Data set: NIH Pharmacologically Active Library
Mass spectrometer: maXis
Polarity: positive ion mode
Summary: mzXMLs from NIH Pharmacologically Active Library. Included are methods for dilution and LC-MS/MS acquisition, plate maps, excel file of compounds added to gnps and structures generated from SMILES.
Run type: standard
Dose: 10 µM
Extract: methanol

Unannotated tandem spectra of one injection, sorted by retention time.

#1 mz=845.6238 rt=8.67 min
279.087 : 100
233.080 : 40
280.087 : 37
808.001 : 36
261.075 : 32
297.088 : 27
235.098 : 26
252.092 : 25
561.326 : 25
205.086 : 22

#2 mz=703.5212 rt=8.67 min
592.384 : 100
701.458 : 84
428.801 : 80
591.385 : 78
535.340 : 75
181.163 : 74
388.139 : 69
666.337 : 67
158.099 : 64
701.957 : 63

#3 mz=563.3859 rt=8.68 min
563.379 : 100
540.375 : 17
313.326 : 16
204.820 : 14
561.575 : 14
281.229 : 14
551.302 : 14
261.119 : 13
560.407 : 13
216.126 : 13

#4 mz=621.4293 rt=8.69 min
240.960 : 100
242.958 : 92
577.331 : 58
579.338 : 55
168.935 : 37
409.143 : 36
580.343 : 34
578.333 : 32
411.145 : 28
537.388 : 22

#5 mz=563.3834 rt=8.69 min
563.376 : 100
561.393 : 30
140.082 : 11
512.567 : 10
222.124 : 9
515.310 : 9
314.225 : 9
396.210 : 9
247.203 : 8
505.311 : 8

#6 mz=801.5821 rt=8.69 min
801.576 : 100
543.377 : 40
543.878 : 32
537.390 : 29
305.151 : 26
511.162 : 25
749.358 : 25
798.588 : 25
136.109 : 23
496.341 : 22

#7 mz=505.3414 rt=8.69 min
505.336 : 100
383.912 : 22
503.326 : 19
319.202 : 18
314.176 : 17
342.313 : 17
163.148 : 17
452.445 : 15
467.323 : 15
502.367 : 15

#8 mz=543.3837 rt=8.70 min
540.394 : 100
541.409 : 91
162.938 : 34
123.120 : 31
150.055 : 31
228.981 : 31
331.105 : 31
324.203 : 29
122.098 : 28
192.943 : 27

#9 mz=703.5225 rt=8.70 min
699.967 : 100
701.417 : 92
125.874 : 88
614.826 : 87
280.169 : 84
444.479 : 84
700.448 : 82
401.290 : 80
591.388 : 80
496.333 : 79

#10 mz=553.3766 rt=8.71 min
551.636 : 100
551.360 : 69
313.185 : 36
425.223 : 34
112.044 : 34
182.105 : 33
298.371 : 32
393.355 : 30
550.617 : 30
211.145 : 27

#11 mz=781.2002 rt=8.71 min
779.508 : 100
149.047 : 61
285.016 : 58
266.989 : 54
268.138 : 54
779.572 : 52
355.067 : 48
265.018 : 38
728.521 : 37
145.018 : 36

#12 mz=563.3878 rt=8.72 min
561.397 : 100
561.367 : 69
561.357 : 56
193.092 : 46
224.990 : 43
151.152 : 38
455.302 : 33
332.135 : 32
507.309 : 32
277.275 : 32

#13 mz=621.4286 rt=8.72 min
240.960 : 100
242.957 : 90
577.335 : 66
168.937 : 52
619.413 : 40
578.338 : 40
409.145 : 38
411.145 : 37
537.400 : 34
579.323 : 31

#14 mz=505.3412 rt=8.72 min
331.062 : 100
391.207 : 91
132.944 : 80
212.055 : 80
329.196 : 76
503.406 : 76
108.087 : 75
162.861 : 75
503.422 : 73
334.122 : 69

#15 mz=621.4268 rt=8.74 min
242.958 : 100
240.960 : 67
579.338 : 54
409.155 : 50
577.338 : 36
186.947 : 31
222.951 : 31
170.938 : 23
411.151 : 23
410.144 : 22

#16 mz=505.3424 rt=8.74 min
503.325 : 100
155.065 : 63
159.121 : 61
457.692 : 60
211.157 : 59
224.157 : 52
261.251 : 52
387.237 : 51
423.796 : 51
126.135 : 46

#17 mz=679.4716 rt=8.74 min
677.448 : 100
677.479 : 59
122.096 : 44
182.056 : 44
608.565 : 43
419.248 : 42
676.413 : 41
461.314 : 41
595.468 : 38
624.532 : 35

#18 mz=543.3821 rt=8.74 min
540.398 : 100
541.439 : 68
123.096 : 36
188.917 : 34
210.984 : 34
523.420 : 34
421.161 : 33
132.083 : 32
219.012 : 32
232.824 : 32

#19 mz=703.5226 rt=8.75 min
146.045 : 100
661.475 : 100
645.377 : 96
479.235 : 94
188.056 : 92
671.876 : 92
685.961 : 92
591.376 : 90
634.278 : 88
535.330 : 86

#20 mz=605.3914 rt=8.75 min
537.388 : 100
603.405 : 70
270.948 : 34
553.581 : 34
330.211 : 33
167.141 : 33
539.415 : 31
602.350 : 30
229.155 : 29
108.085 : 29

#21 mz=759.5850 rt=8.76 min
647.446 : 100
535.328 : 77
757.544 : 62
648.459 : 30
423.202 : 28
756.519 : 26
646.435 : 26
424.210 : 25
517.309 : 25
349.235 : 23

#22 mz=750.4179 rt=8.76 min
709.382 : 100
711.383 : 55
710.390 : 51
712.378 : 27
694.351 : 17
693.349 : 14
695.351 : 13
387.206 : 8
388.209 : 7
654.297 : 7

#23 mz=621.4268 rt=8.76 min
242.956 : 100
240.961 : 89
577.339 : 64
579.334 : 49
578.341 : 47
411.141 : 46
409.146 : 45
168.933 : 41
340.350 : 30
186.944 : 28

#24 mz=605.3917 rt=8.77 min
537.395 : 100
603.405 : 40
603.560 : 19
561.400 : 18
538.396 : 16
602.947 : 15
417.262 : 14
175.144 : 13
435.225 : 13
495.251 : 13

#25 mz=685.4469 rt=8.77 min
685.441 : 100
683.440 : 54
117.094 : 46
668.456 : 38
682.785 : 36
133.091 : 32
212.116 : 30
134.090 : 29
674.800 : 29
186.121 : 29

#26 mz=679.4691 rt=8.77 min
677.480 : 100
537.392 : 95
676.465 : 86
444.290 : 81
677.698 : 81
333.271 : 79
629.386 : 78
677.356 : 78
135.124 : 76
607.386 : 76

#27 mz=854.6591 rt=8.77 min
854.650 : 100
630.392 : 55
742.506 : 51
850.882 : 38
670.454 : 31
329.236 : 30
500.263 : 29
773.536 : 28
324.196 : 27
750.004 : 27

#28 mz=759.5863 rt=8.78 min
647.441 : 100
423.200 : 97
535.328 : 54
757.534 : 49
756.514 : 41
536.336 : 37
537.312 : 37
648.445 : 35
406.191 : 33
590.369 : 29

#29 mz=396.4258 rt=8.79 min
340.352 : 100
130.160 : 92
134.096 : 48
172.034 : 47
214.196 : 45
360.288 : 40
225.150 : 39
318.285 : 39
66.017 : 37
169.055 : 37

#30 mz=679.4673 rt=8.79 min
679.461 : 100
677.452 : 25
607.384 : 19
675.483 : 18
676.500 : 18
280.902 : 14
311.174 : 14
206.947 : 14
616.074 : 14
460.844 : 13

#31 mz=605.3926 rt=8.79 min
537.389 : 100
603.414 : 97
538.389 : 57
536.334 : 52
602.452 : 42
517.394 : 42
69.084 : 39
569.882 : 37
214.120 : 35
539.376 : 34

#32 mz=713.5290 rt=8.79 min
713.521 : 100
711.824 : 37
711.453 : 35
211.082 : 29
537.392 : 29
402.282 : 26
557.003 : 25
711.129 : 25
641.425 : 24
152.078 : 24

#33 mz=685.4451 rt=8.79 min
685.442 : 100
683.423 : 64
538.407 : 39
171.124 : 35
537.385 : 35
663.406 : 34
342.221 : 33
164.149 : 32
287.886 : 32
654.429 : 32

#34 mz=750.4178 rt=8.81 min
709.379 : 100
711.378 : 51
710.383 : 46
693.345 : 24
712.379 : 19
695.332 : 14
694.346 : 8
695.346 : 6
331.154 : 5
487.189 : 5

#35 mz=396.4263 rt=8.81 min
340.357 : 100
217.221 : 50
130.158 : 39
315.065 : 39
334.281 : 37
340.393 : 37
175.125 : 34
188.088 : 34
273.818 : 34
231.178 : 32

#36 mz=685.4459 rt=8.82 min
685.436 : 100
630.358 : 18
643.619 : 14
493.812 : 13
149.035 : 13
297.182 : 13
681.952 : 12
568.822 : 12
666.171 : 12
371.242 : 12

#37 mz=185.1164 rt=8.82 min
155.061 : 100
156.088 : 63
170.087 : 63
85.095 : 46
157.099 : 45
144.065 : 40
128.063 : 39
155.127 : 39
142.070 : 36
160.117 : 36

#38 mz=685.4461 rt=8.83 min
683.447 : 100
265.972 : 79
452.800 : 73
359.031 : 71
473.378 : 71
619.047 : 70
568.362 : 65
158.970 : 64
355.270 : 64
175.141 : 62

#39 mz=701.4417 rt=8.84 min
645.368 : 100
646.381 : 74
226.947 : 72
699.473 : 65
644.364 : 52
186.120 : 40
701.442 : 40
193.028 : 38
130.989 : 37
581.399 : 35

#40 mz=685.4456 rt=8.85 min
440.205 : 100
683.658 : 100
496.253 : 96
553.344 : 91
587.249 : 80
129.990 : 76
683.798 : 71
458.297 : 69
609.507 : 69
502.442 : 65

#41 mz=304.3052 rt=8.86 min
212.235 : 100
259.155 : 77
91.056 : 67
88.991 : 50
302.282 : 46
92.062 : 41
231.124 : 40
211.875 : 38
256.173 : 34
197.109 : 32

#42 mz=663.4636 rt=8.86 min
495.264 : 100
439.202 : 91
327.075 : 61
383.140 : 57
496.266 : 45
551.323 : 44
552.328 : 24
437.778 : 20
608.375 : 19
297.004 : 18

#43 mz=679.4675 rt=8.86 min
679.458 : 100
439.200 : 54
495.263 : 40
607.392 : 34
551.331 : 32
663.425 : 29
496.268 : 26
676.476 : 23
327.077 : 20
508.290 : 15

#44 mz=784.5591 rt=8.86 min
122.097 : 100
124.088 : 29
607.381 : 15
107.071 : 12
123.096 : 11
608.425 : 10
551.322 : 9
495.259 : 8
552.331 : 8
608.380 : 7

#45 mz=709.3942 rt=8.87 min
707.470 : 100
707.433 : 97
553.332 : 80
552.325 : 55
607.384 : 54
683.960 : 52
225.040 : 51
664.460 : 50
674.096 : 50
373.016 : 49

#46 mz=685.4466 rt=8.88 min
685.436 : 100
682.457 : 1
440.203 : 1
682.910 : 1
683.600 : 1
441.213 : 1
496.265 : 1
497.868 : 1
471.091 : 1
501.360 : 1

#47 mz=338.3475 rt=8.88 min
167.143 : 100
273.895 : 61
97.069 : 60
321.132 : 59
307.045 : 58
109.099 : 51
131.085 : 51
125.098 : 50
133.079 : 50
147.139 : 50

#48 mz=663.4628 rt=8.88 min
495.265 : 100
383.139 : 63
439.204 : 53
551.328 : 53
496.269 : 37
552.328 : 29
327.078 : 26
608.392 : 23
661.448 : 21
607.391 : 15

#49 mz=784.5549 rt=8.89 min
122.097 : 100
123.096 : 26
124.089 : 15
495.264 : 10
107.074 : 9
439.198 : 9
552.335 : 6
226.950 : 4
496.264 : 4
607.377 : 4

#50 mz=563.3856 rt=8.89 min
561.379 : 100
561.365 : 76
226.947 : 62
158.964 : 52
188.865 : 43
383.179 : 43
259.934 : 36
317.724 : 33
345.147 : 33
205.113 : 32

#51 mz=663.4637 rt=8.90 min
495.266 : 100
439.201 : 57
551.330 : 52
383.139 : 50
496.272 : 36
440.209 : 31
552.329 : 28
327.081 : 25
384.148 : 20
607.395 : 18

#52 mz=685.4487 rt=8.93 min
497.270 : 100

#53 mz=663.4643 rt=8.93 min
495.265 : 100
551.328 : 75
439.204 : 64
383.141 : 47
440.207 : 32
496.268 : 28
327.077 : 26
552.330 : 26
607.388 : 18
384.142 : 17

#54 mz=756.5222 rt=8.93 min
685.438 : 100
686.438 : 96
94.066 : 89
712.382 : 88
713.384 : 58
687.437 : 40
647.465 : 34
711.368 : 34
696.333 : 24
387.211 : 18

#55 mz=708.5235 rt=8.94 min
495.263 : 100
607.396 : 71
551.336 : 61
496.269 : 50
608.400 : 44
383.145 : 42
439.203 : 35
552.339 : 35
663.466 : 31
670.459 : 29

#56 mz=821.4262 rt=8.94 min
685.438 : 100
686.437 : 54
158.100 : 34
161.109 : 33
162.128 : 20
687.441 : 12
155.156 : 12
160.111 : 11
146.080 : 11
159.103 : 10

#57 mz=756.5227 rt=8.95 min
685.438 : 100
686.433 : 62
94.066 : 56
712.385 : 38
687.443 : 26
711.382 : 19
713.386 : 17
714.379 : 15
688.442 : 10
271.094 : 9

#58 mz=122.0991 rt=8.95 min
107.074 : 100
106.064 : 32
106.009 : 22
108.072 : 16
106.134 : 14
108.891 : 11
107.096 : 9

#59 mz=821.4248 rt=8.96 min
685.431 : 100
686.436 : 41
161.106 : 28
687.435 : 22
158.096 : 15
162.129 : 15
163.126 : 8
496.267 : 6
648.106 : 6
658.284 : 5

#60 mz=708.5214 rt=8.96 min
495.264 : 100
552.329 : 97
663.456 : 82
551.326 : 70
608.391 : 48
496.277 : 44
439.199 : 39
534.690 : 39
497.263 : 30
664.479 : 25

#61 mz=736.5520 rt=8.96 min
191.070 : 100
439.191 : 94
733.503 : 80
719.732 : 77
191.089 : 71
734.835 : 67
195.063 : 66
734.487 : 66
704.361 : 63
158.960 : 62

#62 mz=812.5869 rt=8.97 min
150.129 : 100
148.114 : 22
147.090 : 13
151.127 : 13
685.443 : 12
628.097 : 8
149.108 : 7
686.408 : 6
107.065 : 6
47.025 : 5

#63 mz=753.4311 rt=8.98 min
685.430 : 100
711.378 : 62
709.376 : 49
686.434 : 44
710.381 : 36
94.066 : 24
712.384 : 24
695.340 : 20
694.333 : 13
693.350 : 11

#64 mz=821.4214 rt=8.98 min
685.436 : 100
158.095 : 51
686.432 : 40
161.108 : 31
162.127 : 28
687.442 : 16
688.434 : 12
163.122 : 10
159.102 : 9
146.087 : 9

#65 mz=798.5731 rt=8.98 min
136.113 : 100
137.113 : 32
134.098 : 19
495.270 : 14
795.544 : 10
136.023 : 9
607.389 : 8
664.446 : 8
94.070 : 7
551.323 : 6

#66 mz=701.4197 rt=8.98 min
701.418 : 100
685.426 : 88
698.482 : 85
699.008 : 60
699.494 : 59
699.611 : 55
698.970 : 54
501.359 : 52
699.462 : 47
117.094 : 44

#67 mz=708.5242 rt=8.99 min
495.266 : 100
439.210 : 67
551.329 : 54
607.390 : 41
383.138 : 36
496.268 : 36
705.485 : 34
663.451 : 32
706.464 : 30
687.472 : 28

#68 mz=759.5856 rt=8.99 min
94.066 : 100
759.578 : 77
439.200 : 39
495.267 : 24
757.010 : 19
96.046 : 19
757.453 : 19
426.265 : 18
756.474 : 18
757.507 : 17

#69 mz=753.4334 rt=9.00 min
685.436 : 100
711.380 : 42
709.379 : 42
686.437 : 42
710.381 : 31
94.066 : 28
712.381 : 18
693.345 : 13
695.349 : 12
694.356 : 9

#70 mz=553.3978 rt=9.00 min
313.178 : 100
551.346 : 55
314.184 : 40
553.399 : 28
263.200 : 25
269.940 : 18
551.031 : 17
315.175 : 17
550.631 : 16
550.372 : 15

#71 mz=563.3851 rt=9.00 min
561.376 : 100
158.967 : 91
491.321 : 77
420.246 : 58
415.036 : 57
228.174 : 51
332.207 : 45
526.333 : 45
226.952 : 44
503.291 : 44

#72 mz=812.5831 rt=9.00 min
150.127 : 100
147.092 : 23
148.114 : 18
151.126 : 15
685.445 : 15
149.102 : 9
122.869 : 8
146.057 : 8
607.386 : 7
140.821 : 7

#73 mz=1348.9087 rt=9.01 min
685.435 : 100
686.436 : 39
687.445 : 13
688.426 : 4
691.913 : 3
693.912 : 3
588.746 : 3
669.000 : 3
686.210 : 2
704.425 : 2

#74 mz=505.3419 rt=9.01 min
505.337 : 100
222.002 : 41
502.425 : 27
371.223 : 26
503.259 : 26
334.849 : 25
171.067 : 25
419.663 : 24
393.173 : 23
503.371 : 23

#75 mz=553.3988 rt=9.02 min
313.182 : 100
314.185 : 85
551.635 : 24
315.180 : 24
267.191 : 20
518.351 : 19
551.362 : 18
342.947 : 18
266.719 : 16
550.628 : 16

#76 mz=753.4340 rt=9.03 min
685.434 : 100
686.444 : 58
710.380 : 44
709.383 : 39
712.381 : 30
711.380 : 30
94.066 : 27
687.446 : 15
695.340 : 15
694.348 : 10

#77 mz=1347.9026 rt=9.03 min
685.437 : 100
686.437 : 49
687.439 : 15

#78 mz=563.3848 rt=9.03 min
563.377 : 100
226.951 : 29
296.744 : 21
525.841 : 20
561.411 : 20
560.390 : 19
443.448 : 18
223.128 : 17
331.207 : 17
357.171 : 17

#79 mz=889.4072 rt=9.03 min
228.177 : 100
226.953 : 97
158.966 : 96
229.174 : 86
685.447 : 56
225.138 : 44
227.153 : 41
229.144 : 37
230.146 : 35
686.429 : 30

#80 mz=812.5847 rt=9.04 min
150.128 : 100
151.127 : 24
149.107 : 15
148.131 : 13
148.111 : 12
685.449 : 10
810.503 : 10
152.115 : 9
793.783 : 9
65.919 : 8

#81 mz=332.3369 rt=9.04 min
240.268 : 100
238.166 : 41
207.174 : 40
91.056 : 36
289.182 : 35
244.114 : 33
162.907 : 32
240.297 : 29
213.134 : 29
244.172 : 25

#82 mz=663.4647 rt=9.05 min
439.203 : 100
495.265 : 95
383.141 : 81
327.078 : 39
496.271 : 38
551.328 : 35
440.206 : 25
384.145 : 22
607.388 : 13
552.330 : 11

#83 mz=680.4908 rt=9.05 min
495.267 : 100
439.203 : 74
551.328 : 73
607.390 : 47
383.142 : 37
496.269 : 36
552.334 : 26
608.394 : 22
440.207 : 18
663.451 : 13

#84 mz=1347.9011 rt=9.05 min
685.436 : 100
686.437 : 36
687.440 : 17

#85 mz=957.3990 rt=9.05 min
226.951 : 100
158.965 : 57
685.427 : 53
298.918 : 26
686.429 : 25
292.157 : 24
294.178 : 20
299.211 : 20
687.414 : 19
292.286 : 17

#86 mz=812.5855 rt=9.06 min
150.127 : 100
148.109 : 61
151.128 : 20
151.032 : 19
685.445 : 15
151.093 : 12
153.158 : 12
553.187 : 12
810.506 : 12
686.443 : 11

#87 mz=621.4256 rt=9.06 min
619.387 : 100
282.957 : 42
619.463 : 31
545.369 : 29
553.398 : 28
216.055 : 26
255.158 : 26
384.352 : 26
242.960 : 25
311.296 : 25

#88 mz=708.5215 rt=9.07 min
495.267 : 100
551.323 : 65
607.387 : 60
439.203 : 38
663.449 : 34
496.268 : 33
383.141 : 22
552.334 : 22
609.388 : 21
497.275 : 18

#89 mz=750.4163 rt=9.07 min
685.436 : 100
709.383 : 51
686.437 : 51
710.387 : 40
711.382 : 23
693.346 : 22
712.378 : 15
687.441 : 10
696.318 : 10
695.366 : 9

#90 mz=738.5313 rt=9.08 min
552.327 : 100
495.264 : 73
736.475 : 70
735.484 : 64
206.092 : 59
505.610 : 57
403.241 : 54
671.948 : 48
368.096 : 47
175.141 : 46

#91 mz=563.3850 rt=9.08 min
561.399 : 100
431.285 : 41
161.027 : 40
269.946 : 40
479.246 : 40
158.970 : 38
359.185 : 36
394.654 : 35
527.352 : 34
107.083 : 33

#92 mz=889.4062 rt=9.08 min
226.950 : 100
228.170 : 89
158.966 : 86
225.138 : 68
227.155 : 67
685.431 : 63
229.179 : 46
229.105 : 44
228.135 : 43
226.150 : 42

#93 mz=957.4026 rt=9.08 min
158.963 : 100
685.435 : 89
226.951 : 77
298.254 : 39
297.243 : 37
687.427 : 31
686.433 : 28
449.536 : 27
666.228 : 26
352.897 : 26

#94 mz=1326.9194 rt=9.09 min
551.324 : 100
663.452 : 80
495.262 : 60
607.387 : 58
496.263 : 51
664.451 : 45
552.328 : 45
608.382 : 40
608.403 : 37
439.212 : 24

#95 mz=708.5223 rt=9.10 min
495.266 : 100
439.205 : 86
551.328 : 76
607.386 : 75
496.270 : 46
552.332 : 35
383.143 : 28
608.390 : 26
663.459 : 23
440.208 : 16

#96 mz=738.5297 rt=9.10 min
576.974 : 100
663.452 : 99
685.441 : 97
551.337 : 96
735.514 : 86
496.261 : 85
734.659 : 74
383.132 : 68
134.103 : 67
671.469 : 67

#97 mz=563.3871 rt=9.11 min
561.395 : 100
561.365 : 63
543.633 : 50
158.963 : 47
458.310 : 46
176.107 : 45
139.151 : 44
239.119 : 43
332.832 : 41
503.341 : 41

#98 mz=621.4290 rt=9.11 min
619.398 : 100
242.959 : 77
619.311 : 48
419.232 : 47
284.147 : 41
569.840 : 39
226.952 : 38
371.304 : 35
618.419 : 34
591.328 : 32

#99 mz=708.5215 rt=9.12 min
495.265 : 100
551.325 : 55
607.391 : 43
496.269 : 43
439.200 : 42
383.142 : 35
608.393 : 31
440.208 : 29
552.335 : 27
663.450 : 19

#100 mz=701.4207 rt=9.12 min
226.953 : 100
483.942 : 69
191.109 : 64
200.014 : 58
230.933 : 58
670.979 : 58
315.143 : 55
494.317 : 55
444.769 : 54
265.959 : 53
